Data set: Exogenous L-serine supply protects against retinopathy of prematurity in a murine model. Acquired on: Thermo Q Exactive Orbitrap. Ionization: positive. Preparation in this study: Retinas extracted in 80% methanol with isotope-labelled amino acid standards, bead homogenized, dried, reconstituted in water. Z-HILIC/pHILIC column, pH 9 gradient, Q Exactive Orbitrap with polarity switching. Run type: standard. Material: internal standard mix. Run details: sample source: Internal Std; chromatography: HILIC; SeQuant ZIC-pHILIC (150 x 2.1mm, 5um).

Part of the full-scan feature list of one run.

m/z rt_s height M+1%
88.052 673 1.8e4 -
195.002 673 1.8e4 -
214.011 673 1.7e4 -
255.029 673 1.3e4 -
173.020 673 1.3e4 -
253.008 673 1.0e4 -
122.109 673 8.2e3 -
216.984 673 7.9e3 -
84.742 673 7.1e3 -
373.086 673 6.7e3 -
175.144 673 6.1e3 -
135.060 674 2.3e4 -
232.051 674 2.3e4 -
229.068 674 1.3e4 -
152.067 674 7.9e3 -
113.054 674 7.1e3 -
259.190 674 6.9e3 -
253.995 674 6.5e3 -
345.087 674 6.4e3 -
73.065 674 6.3e3 -
198.123 676 3.0e4 -
123.092 676 1.6e4 -
156.078 676 9.9e3 -
293.062 676 9.8e3 -
416.372 676 7.8e3 -
250.086 676 6.3e3 -
199.990 677 8.8e3 -
178.008 678 2.6e4 -
121.045 678 2.2e4 -
126.022 678 2.2e4 -
205.000 678 1.9e4 -
169.985 678 7.9e3 -
240.010 678 6.4e3 -
88.040 680 2.7e4 -
77.028 680 2.6e4 -
120.102 680 1.8e4 -
161.037 680 1.0e4 -
217.032 680 1.0e4 -
177.127 680 7.7e3 -
274.931 680 6.5e3 -
292.120 680 6.4e3 -
193.982 680 6.3e3 -
105.954 681 5.4e4 -
254.974 681 2.3e4 -
154.056 681 1.4e4 -
154.133 682 1.2e4 -
145.013 684 3.4e4 -
154.108 684 1.6e4 -
274.186 684 1.1e4 -
154.040 684 9.8e3 -
192.024 684 7.2e3 -
244.190 684 6.9e3 -
156.961 684 6.2e3 -
212.042 685 1.5e4 -
163.075 685 6.9e3 -
378.186 687 8.9e3 -
107.086 688 9.4e3 -
137.046 689 2.9e4 -
198.992 689 1.5e4 -
124.079 689 1.0e4 -
371.035 689 9.1e3 -
218.028 691 1.1e4 -
74.024 691 8.9e3 -
116.034 691 8.7e3 -
226.091 691 6.5e3 -
120.066 692 6.1e4 -
147.057 692 2.4e4 -
77.064 692 1.5e4 -
245.185 692 7.8e3 -
200.058 692 7.3e3 -
105.102 692 7.3e3 -
332.952 692 6.3e3 -
329.069 692 6.2e3 -
247.108 693 4.6e4 -
263.082 693 4.4e4 -
144.950 693 3.5e4 -
297.021 693 3.4e4 -
349.053 693 1.7e4 -
106.062 693 1.3e4 -
303.118 693 9.3e3 -
89.071 693 8.9e3 -
203.015 693 7.5e3 -
103.087 693 6.7e3 -
450.018 695 3.2e4 -
185.013 695 1.4e4 -
472.000 696 1.0e4 -
203.052 698 4.0e4 -
210.196 698 8.7e3 -
199.042 698 7.1e3 -
78.365 698 6.7e3 -
159.047 698 6.7e3 -
506.013 699 9.6e3 -
144.065 699 6.4e3 -
183.098 700 3.6e4 -
123.117 702 8.5e3 -
122.106 702 7.8e3 -
156.149 702 7.6e3 -
114.055 703 1.7e4 -
99.092 705 5.9e4 -
202.191 705 1.0e4 -
